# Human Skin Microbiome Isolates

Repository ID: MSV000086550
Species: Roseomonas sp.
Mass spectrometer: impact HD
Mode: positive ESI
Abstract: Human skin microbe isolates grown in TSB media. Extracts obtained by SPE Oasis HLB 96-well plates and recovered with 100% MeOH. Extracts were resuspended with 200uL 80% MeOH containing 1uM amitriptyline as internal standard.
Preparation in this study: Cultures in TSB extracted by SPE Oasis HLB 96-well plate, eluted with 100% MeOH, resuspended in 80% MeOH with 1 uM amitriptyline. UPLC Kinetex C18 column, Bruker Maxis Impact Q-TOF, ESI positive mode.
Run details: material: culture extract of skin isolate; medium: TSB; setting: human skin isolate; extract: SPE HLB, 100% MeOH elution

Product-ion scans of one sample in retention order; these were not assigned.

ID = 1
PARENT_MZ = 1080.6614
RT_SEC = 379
409.2370:2
698.4875:2
738.5004:2
1058.6843:7
1059.6826:4
1060.6901:2
1062.6394:6
1063.6409:2
1064.6467:1
1064.7083:1
1076.6307:2
1077.6642:2
1078.6768:2
1080.6608:100

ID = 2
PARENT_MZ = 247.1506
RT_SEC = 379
83.0285:6
98.0261:11
103.0233:5
107.0295:15
120.0531:12
124.0594:100
125.0636:7
148.0610:29
154.0486:20
165.0894:11
189.0903:5

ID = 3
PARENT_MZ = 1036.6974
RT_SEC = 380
227.1583:28
328.1762:21
342.1927:17
352.2393:28
370.2505:19
441.2657:45
465.3276:23
483.3393:32
554.3535:17
596.4266:29
685.4510:100
686.4540:37
923.6121:14
1036.6960:90

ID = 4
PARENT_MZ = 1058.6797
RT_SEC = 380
1058.6787:100

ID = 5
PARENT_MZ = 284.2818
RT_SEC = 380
83.0516:3
88.0423:10
284.2807:100

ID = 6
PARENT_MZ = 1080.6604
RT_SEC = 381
852.4877:2
865.4801:2
1058.6760:8
1059.6699:3
1060.6711:2
1062.6610:4
1063.6555:3
1066.6227:1
1076.6548:2
1078.2666:2
1080.6576:100

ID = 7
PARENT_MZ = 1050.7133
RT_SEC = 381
199.1618:19
227.1577:28
342.1919:43
352.2393:21
370.2503:21
455.2811:62
465.3288:20
483.3386:31
578.4159:20
596.4264:33
699.4665:100
700.4725:40
1046.6681:23
1050.7109:80

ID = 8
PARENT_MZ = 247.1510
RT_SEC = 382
70.0281:5
83.0267:7
98.0280:4
107.0290:11
120.0521:23
124.0588:100
148.0621:31
153.0441:6
154.0506:18
165.0921:4
173.0951:4

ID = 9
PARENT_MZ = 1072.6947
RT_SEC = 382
299.2436:1
1058.6798:3
1059.6722:2
1060.6831:2
1068.6509:1
1072.6943:100

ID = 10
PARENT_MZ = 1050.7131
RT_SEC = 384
227.1590:22
229.1016:19
342.1915:32
352.2391:19
370.2517:19
455.2819:31
465.3288:29
483.3402:29
596.4244:39
685.4497:22
699.4661:97
700.4708:28
937.6281:28
1050.7122:100

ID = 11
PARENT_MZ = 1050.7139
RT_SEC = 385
199.1613:17
227.1587:30
342.1932:30
352.2387:23
441.2628:23
455.2800:43
483.3375:19
596.4279:22
685.4491:55
686.4529:17
699.4662:61
700.4702:20
1032.7013:18
1050.7114:100

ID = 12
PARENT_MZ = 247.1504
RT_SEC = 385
107.0322:6
120.0527:30
124.0595:100
125.0625:7
148.0613:30
149.0657:5
154.0514:12
165.0901:10
189.0921:4

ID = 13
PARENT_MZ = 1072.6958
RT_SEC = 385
1058.6705:1
1059.6901:1
1072.6949:100

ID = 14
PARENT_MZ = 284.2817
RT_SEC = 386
97.0318:5
102.0599:12
116.0783:7
284.2815:100

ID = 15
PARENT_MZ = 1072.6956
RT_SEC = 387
1072.6943:100
1072.8490:1

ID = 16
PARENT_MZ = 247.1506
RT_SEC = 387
70.0298:3
83.0277:5
98.0285:10
103.0228:4
107.0301:9
120.0531:14
124.0591:100
125.0627:7
148.0618:38
154.0487:11
165.0898:8
217.1115:3

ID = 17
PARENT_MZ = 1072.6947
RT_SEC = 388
1072.6945:100

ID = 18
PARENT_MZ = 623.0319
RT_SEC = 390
289.9304:7
331.9433:14
351.9511:9
393.9635:23
413.9700:15
415.9659:14
455.9819:20
457.9787:6
475.9899:24
477.9863:39
540.0042:100
541.0061:9
558.0154:31
623.0314:83

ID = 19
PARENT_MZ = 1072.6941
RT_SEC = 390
739.4525:1
959.6078:1
1072.6948:100

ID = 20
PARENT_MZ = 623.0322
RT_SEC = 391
289.9312:8
331.9433:15
351.9518:11
393.9634:25
413.9694:14
415.9655:16
455.9821:20
457.9787:6
475.9886:25
477.9861:41
540.0038:100
541.0074:10
558.0151:32
623.0316:78

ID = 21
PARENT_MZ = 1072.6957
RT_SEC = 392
83.5746:2
1072.6943:100

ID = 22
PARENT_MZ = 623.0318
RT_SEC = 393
289.9317:8
331.9436:13
351.9521:10
393.9637:26
413.9710:15
415.9664:13
455.9820:19
457.9771:6
475.9897:21
477.9854:38
540.0039:100
541.0071:10
558.0152:31
623.0311:78

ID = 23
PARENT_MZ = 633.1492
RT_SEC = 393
223.0484:2
224.0491:2
225.0303:3
227.0223:3
284.9934:2
285.9935:2
286.9901:2
299.0504:3
300.0511:2
355.0623:3
356.0571:3
357.0581:13
373.0924:2
633.1506:100

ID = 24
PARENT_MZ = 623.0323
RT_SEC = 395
289.9315:8
331.9430:14
351.9510:8
393.9631:27
413.9705:17
415.9666:13
455.9831:22
457.9780:8
475.9902:24
477.9863:39
540.0046:100
541.0075:10
558.0157:37
623.0319:83

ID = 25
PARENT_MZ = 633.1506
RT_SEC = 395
223.0443:7
227.0247:3
268.9833:3
284.9946:5
285.9972:5
299.0588:2
300.0445:3
301.0445:5
355.0609:4
356.0614:4
357.0597:14
358.0613:4
361.0140:3
633.1500:100

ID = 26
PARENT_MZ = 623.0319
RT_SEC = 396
289.9315:8
331.9422:13
351.9510:9
393.9624:23
413.9709:15
415.9653:15
455.9823:22
457.9775:7
475.9890:22
477.9848:39
540.0035:100
541.0061:9
558.0147:31
623.0317:79

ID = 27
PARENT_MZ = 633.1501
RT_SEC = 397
223.0456:6
224.0461:3
225.0411:3
284.9922:3
285.9928:5
299.0484:8
300.0481:4
301.0475:6
355.0564:10
356.0629:5
357.0577:11
361.0132:5
373.0897:3
633.1490:100

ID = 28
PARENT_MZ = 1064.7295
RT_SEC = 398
227.1578:23
342.1904:34
366.2550:24
455.2821:86
473.2915:22
497.3564:32
568.3653:23
586.3803:20
610.4434:33
685.4481:38
699.4666:90
700.4680:34
723.5320:23
1064.7297:100

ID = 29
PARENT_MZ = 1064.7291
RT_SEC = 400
199.1613:16
227.1568:31
342.1922:48
455.2820:68
456.2874:22
479.3428:18
497.3575:27
568.3703:31
610.4412:24
685.4494:36
699.4660:100
700.4728:27
951.6372:21
1064.7262:90

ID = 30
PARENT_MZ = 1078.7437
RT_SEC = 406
227.1601:18
342.1926:33
380.2741:15
398.2829:18
455.2835:57
456.2878:15
493.3620:19
511.3721:28
568.3705:17
624.4579:29
699.4666:100
700.4673:40
965.6584:23
1078.7463:86

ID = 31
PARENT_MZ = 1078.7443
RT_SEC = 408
227.1579:18
245.1684:23
342.1940:32
455.2799:57
493.3566:21
511.3699:32
568.3690:23
586.3753:19
624.4587:38
681.4564:19
699.4683:100
700.4680:32
965.6649:22
1078.7424:93

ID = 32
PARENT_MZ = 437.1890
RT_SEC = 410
187.0640:5
229.1386:11
267.1009:8
303.1064:5
437.1891:100

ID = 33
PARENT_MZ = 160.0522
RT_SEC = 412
102.0163:7
115.0256:35
117.0287:18
120.0283:6
130.0371:100
131.0425:7
132.0556:18
133.0292:5
142.0422:9
143.0481:32
160.0522:38

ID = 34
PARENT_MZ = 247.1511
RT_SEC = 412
70.0280:4
83.0271:8
98.0279:5
107.0306:19
120.0520:12
124.0588:100
125.0626:6
148.0618:28
149.0694:3
154.0508:13
165.0904:7

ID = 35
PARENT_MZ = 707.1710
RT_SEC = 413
194.9809:6
225.0450:4
285.0024:4
299.0529:6
300.0538:4
355.0603:11
356.0609:6
357.0572:9
359.0184:5
360.0182:4
361.0147:6
373.0835:4
537.4822:8
707.1708:100

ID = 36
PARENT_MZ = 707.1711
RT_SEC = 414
223.0469:4
225.0397:4
284.9962:4
299.0505:4
300.0498:4
301.0479:5
355.0621:7
356.0647:7
357.0588:9
359.0187:3
361.0168:5
373.0886:3
431.0814:4
707.1699:100

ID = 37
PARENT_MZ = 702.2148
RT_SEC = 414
223.0460:52
225.0245:16
281.0382:17
284.9973:39
299.0493:40
300.0494:15
355.0602:100
356.0621:42
357.0600:23
359.0195:49
360.0204:16
361.0188:14
371.0941:24
429.0821:23

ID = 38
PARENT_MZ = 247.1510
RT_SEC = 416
83.0271:4
98.0280:3
107.0309:11
120.0530:8
124.0588:100
125.0585:2
148.0622:21
154.0510:9
165.0917:5

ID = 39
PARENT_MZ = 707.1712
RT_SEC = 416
223.0462:4
284.9968:3
285.9987:3
299.0492:5
300.0515:3
301.0508:3
355.0587:11
356.0640:6
357.0589:10
358.0608:4
359.0197:3
360.0149:3
361.0165:4
707.1708:100

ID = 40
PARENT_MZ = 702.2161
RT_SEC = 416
223.0464:38
225.0275:17
281.0376:15
284.9960:37
297.0677:13
299.0491:42
341.0074:16
355.0609:100
356.0607:44
357.0587:21
359.0203:52
360.0183:17
371.0916:20
429.0819:25

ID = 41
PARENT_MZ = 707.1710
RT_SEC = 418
194.9824:13
223.0456:6
284.9941:6
299.0483:12
301.0465:5
355.0597:5
357.0558:9
359.0201:12
360.0195:4
361.0120:5
371.0938:5
537.4850:14
538.4910:4
707.1696:100

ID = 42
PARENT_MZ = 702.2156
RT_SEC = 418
167.0314:18
194.9831:36
223.0470:67
225.0251:25
281.0400:22
284.9972:26
299.0483:68
355.0607:100
356.0607:38
357.0571:39
359.0211:55
371.0919:41
429.0817:20
509.4579:17

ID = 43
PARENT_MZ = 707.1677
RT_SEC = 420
115.0565:9
184.8702:8
194.9836:13
284.9940:7
286.9963:7
301.0509:7
355.0617:10
356.0591:15
357.0663:8
510.4485:7
537.4853:36
538.4921:7
705.4849:11
707.1705:100

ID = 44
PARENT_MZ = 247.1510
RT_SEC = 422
83.0263:8
98.0285:2
107.0299:6
120.0519:9
124.0590:100
125.0623:6
142.0505:2
148.0620:28
149.0673:2
154.0486:5
165.0904:12
172.0905:3

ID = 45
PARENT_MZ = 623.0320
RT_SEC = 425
331.9438:15
351.9511:10
353.9468:7
393.9633:28
413.9691:15
415.9673:16
455.9813:21
457.9780:8
475.9906:28
477.9852:41
540.0042:100
541.0067:9
558.0150:33
623.0324:77

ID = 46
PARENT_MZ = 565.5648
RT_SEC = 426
184.8657:5
281.2838:14
282.2653:95
283.2679:23
284.2794:7
299.2928:13
309.3155:19
310.2984:100
311.3010:23
312.2875:4
312.3161:6
327.3258:21
328.3332:7
565.5605:6

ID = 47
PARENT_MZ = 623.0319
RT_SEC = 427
289.9307:9
331.9447:12
351.9499:11
393.9629:29
413.9706:17
415.9654:16
455.9829:20
457.9800:7
475.9890:24
477.9844:38
540.0032:100
541.0046:9
558.0146:32
623.0317:85

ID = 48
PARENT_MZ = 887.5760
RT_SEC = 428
145.0250:1
194.9845:3
247.0504:1
299.2426:2
523.4873:1
524.4728:1
627.3546:1
645.3480:11
646.3503:3
739.4471:1
887.5760:100

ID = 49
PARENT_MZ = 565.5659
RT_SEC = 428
245.0977:3
281.2806:12
282.2654:100
283.2670:29
284.2777:14
299.2928:15
300.2909:3
309.3155:19
310.2990:82
311.3006:23
312.3097:5
327.3264:19
563.3951:4
565.5732:4

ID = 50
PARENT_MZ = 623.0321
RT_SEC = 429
289.9307:9
331.9441:14
351.9514:9
393.9635:24
413.9702:16
415.9656:14
455.9833:21
457.9793:8
475.9887:23
477.9858:40
540.0040:100
541.0057:10
558.0157:32
623.0316:74

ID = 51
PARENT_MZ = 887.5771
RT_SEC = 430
194.9830:10
383.2259:7
523.4715:3
524.4774:5
645.3384:10
646.3531:3
717.4619:6
887.5739:100

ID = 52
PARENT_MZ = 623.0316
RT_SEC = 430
289.9313:9
331.9427:14
351.9512:9
353.9473:6
393.9624:28
413.9713:17
415.9667:12
455.9828:18
475.9892:24
477.9853:40
540.0042:100
541.0053:8
558.0142:39
623.0322:88

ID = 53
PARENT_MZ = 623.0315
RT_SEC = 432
289.9318:7
331.9435:13
351.9517:9
393.9636:24
413.9705:16
415.9656:12
455.9826:22
457.9783:7
475.9899:23
477.9850:37
540.0037:100
541.0068:10
558.0150:33
623.0311:79

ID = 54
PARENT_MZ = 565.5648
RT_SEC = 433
281.2807:18
282.2662:100
283.2686:20
284.2800:5
299.2927:20
300.2955:4
309.3156:12
310.2995:82
311.3023:18
312.3082:3
327.3264:24
328.3287:7
547.5525:2
565.5621:4

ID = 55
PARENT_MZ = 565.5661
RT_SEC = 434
281.2816:15
282.2665:91
283.2677:13
284.2764:6
299.2925:21
300.2961:4
309.3142:14
310.2992:100
311.3025:19
312.3076:4
327.3257:20
328.3259:5
565.5607:3

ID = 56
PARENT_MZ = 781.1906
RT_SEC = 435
223.0453:6
284.9981:6
285.9972:5
299.0517:9
300.0493:6
355.0598:19
356.0616:17
357.0593:19
359.0196:6
361.0161:6
371.0949:6
373.0913:8
429.0869:5
781.1906:100

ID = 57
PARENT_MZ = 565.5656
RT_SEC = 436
281.2813:16
282.2654:100
283.2693:24
284.2779:7
299.2937:23
300.2989:6
309.3149:18
310.2990:93
311.3015:23
312.3083:4
327.3262:18
328.3274:8
565.5643:5

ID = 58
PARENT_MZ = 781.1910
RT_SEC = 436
223.0456:6
225.0247:5
284.9982:5
299.0493:12
301.0495:6
355.0598:15
356.0604:12
357.0584:18
358.0609:5
359.0208:7
361.0168:8
371.0922:5
431.0800:5
781.1912:100

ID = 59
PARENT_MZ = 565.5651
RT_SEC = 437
281.2816:21
282.2662:100
283.2684:25
284.2769:5
299.2928:21
300.2971:6
309.3148:20
310.2990:100
311.3036:24
312.3081:4
327.3266:19
328.3297:7
565.5671:5

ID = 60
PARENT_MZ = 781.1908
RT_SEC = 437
223.0463:8
281.0384:4
284.9988:6
299.0506:12
300.0498:6
301.0466:8
355.0612:16
356.0613:16
357.0581:20
359.0184:11
360.0172:5
372.0935:5
373.0860:5
781.1892:100

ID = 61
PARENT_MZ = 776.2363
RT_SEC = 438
194.9825:12
223.0460:26
225.0266:14
284.9978:26
299.0493:39
341.0063:11
355.0601:100
356.0605:31
357.0571:25
359.0196:41
360.0190:13
371.0926:19
429.0810:21
430.0856:12

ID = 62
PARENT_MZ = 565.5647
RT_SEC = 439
281.2834:16
282.2652:100
283.2678:18
284.2786:5
299.2923:20
300.2946:6
309.3127:10
310.2998:98
311.3016:29
312.3094:7
327.3282:20
328.3300:3
565.5657:5

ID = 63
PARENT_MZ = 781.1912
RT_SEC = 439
149.0192:6
285.0032:8
286.9956:6
299.0483:10
300.0510:6
301.0435:7
343.0077:6
355.0597:13
356.0627:15
357.0561:25
359.0219:10
371.0905:5
607.3900:6
781.1910:100

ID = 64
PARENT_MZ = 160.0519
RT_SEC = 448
115.0248:25
116.0224:4
117.0283:16
118.0363:5
130.0385:100
132.0540:24
142.0393:5
143.0470:29
160.0521:40

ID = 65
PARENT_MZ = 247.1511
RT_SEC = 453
83.0258:4
98.0294:2
107.0304:9
120.0532:3
124.0590:100
125.0618:7
148.0622:22
149.0662:2
154.0507:3
165.0895:10

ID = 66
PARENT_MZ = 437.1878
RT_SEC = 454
267.0997:5
437.1874:100

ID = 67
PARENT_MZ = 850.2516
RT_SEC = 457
223.0451:23
284.9962:15
299.0493:25
300.0483:10
341.0083:9
355.0609:100
356.0612:25
357.0582:17
359.0200:33
360.0182:10
371.0916:36
372.0877:12
429.0837:19
445.1114:11

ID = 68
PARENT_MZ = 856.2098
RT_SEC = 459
223.0466:9
224.0453:8
284.9958:7
286.9924:8
299.0512:16
300.0526:9
301.0472:7
355.0609:16
356.0611:27
357.0597:24
358.0584:16
359.0218:7
373.0927:8
856.2099:100

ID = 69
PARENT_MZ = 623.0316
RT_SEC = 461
289.9297:8
331.9422:11
351.9507:10
393.9633:28
413.9707:15
415.9659:15
455.9830:19
457.9762:7
475.9910:23
477.9845:41
540.0035:100
541.0074:10
558.0153:33
623.0315:79

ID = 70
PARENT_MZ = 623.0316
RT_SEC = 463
289.9296:7
290.9132:6
331.9431:12
351.9502:11
393.9631:23
413.9710:15
415.9661:14
455.9828:18
475.9895:23
477.9846:39
540.0044:100
541.0090:8
558.0135:33
623.0316:82

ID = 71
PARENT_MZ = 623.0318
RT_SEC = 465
289.9310:6
331.9442:13
351.9501:10
393.9636:27
413.9707:13
415.9661:14
455.9823:22
457.9773:8
475.9900:21
477.9852:45
540.0043:100
541.0071:8
558.0167:30
623.0320:81

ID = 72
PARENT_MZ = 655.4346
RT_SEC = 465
213.1403:4
218.1121:3
244.1139:20
245.1059:3
255.1183:4
417.2339:5
445.2666:28
446.2695:9
460.2909:80
461.2954:36
462.3000:4
653.3835:3
655.4339:100

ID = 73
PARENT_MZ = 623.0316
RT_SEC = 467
289.9290:8
331.9425:12
351.9497:7
393.9630:25
413.9706:11
415.9678:12
455.9836:21
457.9773:6
475.9904:21
477.9849:46
540.0037:100
541.0075:12
558.0150:37
623.0311:88

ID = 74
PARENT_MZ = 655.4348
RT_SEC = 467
169.1100:4
213.1424:3
244.1136:16
255.1173:3
283.2469:3
310.2028:3
443.2849:5
445.2654:35
446.2727:11
460.2890:93
461.2917:32
462.2979:9
478.2975:4
655.4349:100

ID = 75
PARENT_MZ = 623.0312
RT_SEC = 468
289.9308:8
331.9425:14
351.9512:10
393.9639:22
413.9685:14
415.9685:12
455.9814:20
457.9787:6
475.9892:19
477.9857:35
540.0040:100
541.0074:10
558.0143:26
623.0317:87

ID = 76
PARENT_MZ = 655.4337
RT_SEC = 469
169.1122:7
213.1407:4
244.1125:17
245.1031:3
255.1165:4
417.2355:5
443.2879:4
445.2658:30
446.2784:5
460.2904:96
461.2923:28
462.2936:3
653.2737:3
655.4346:100

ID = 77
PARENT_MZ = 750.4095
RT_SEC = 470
158.9447:3
198.9562:4
218.0582:2
271.1030:2
437.1872:2
693.3555:3
695.3538:3
709.3828:100
710.3849:46
711.3837:57
712.3824:18
713.3895:6

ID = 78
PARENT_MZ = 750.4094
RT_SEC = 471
693.3550:3
709.3834:100
710.3857:46
711.3814:58
712.3827:25
713.3902:5
750.4102:2

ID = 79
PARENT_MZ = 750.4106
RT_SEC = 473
198.9554:2
709.3810:100
710.3855:48
711.3830:57
712.3841:21
713.3867:3

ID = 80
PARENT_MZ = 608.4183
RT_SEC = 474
320.1497:5
438.1896:4
605.3915:4
606.4271:3
608.4183:100

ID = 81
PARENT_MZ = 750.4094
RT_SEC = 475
709.3146:2
709.3829:100
710.3850:49
711.3819:55
712.3851:18
713.3871:3

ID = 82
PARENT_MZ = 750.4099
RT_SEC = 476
693.3528:2
709.3833:100
710.3865:45
711.3823:55
712.3850:16
713.3854:2

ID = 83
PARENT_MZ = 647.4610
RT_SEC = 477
90.9432:7
147.0914:8
158.9412:5
291.1077:13
347.1666:22
348.1774:7
349.1738:4
385.2225:6
441.2835:24
591.3937:5
608.4192:17
609.4226:11
645.5156:4
647.4576:100

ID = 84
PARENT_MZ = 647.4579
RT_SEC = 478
147.0937:5
158.9498:4
189.1465:8
244.1117:7
291.1039:15
347.1679:20
403.2315:4
441.2878:20
459.2900:4
535.3323:5
608.4184:16
645.3334:5
645.5402:4
647.4597:100

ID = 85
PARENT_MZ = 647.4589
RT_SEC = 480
147.0939:4
244.1136:10
291.1019:5
347.1676:15
403.2331:4
441.2815:9
442.2855:4
447.2939:4
591.3977:3
592.4001:4
645.3627:3
645.5563:8
647.4599:100

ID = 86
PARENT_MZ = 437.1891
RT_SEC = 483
211.1264:7
237.0965:4
267.0949:7
303.0959:7
375.1723:4
435.1908:12
437.1877:100

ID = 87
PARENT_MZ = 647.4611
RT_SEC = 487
158.9394:7
184.8651:6
216.9053:5
237.0947:4
244.1138:5
291.0972:7
347.1641:15
440.2423:5
441.2878:16
442.2982:5
647.4589:100

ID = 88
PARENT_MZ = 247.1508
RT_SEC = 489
83.0263:5
107.0304:10
120.0521:3
124.0591:100
125.0629:3
148.0626:24
149.0623:3
154.0485:3
165.0919:9
189.0927:3
206.1145:2

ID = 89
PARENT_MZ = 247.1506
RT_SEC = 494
83.0280:4
107.0299:7
124.0590:100
125.0614:6
148.0620:24
154.0502:4
165.0908:16

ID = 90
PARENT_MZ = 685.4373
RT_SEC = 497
373.2741:1
685.4381:100

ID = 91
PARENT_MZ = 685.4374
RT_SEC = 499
685.4372:100
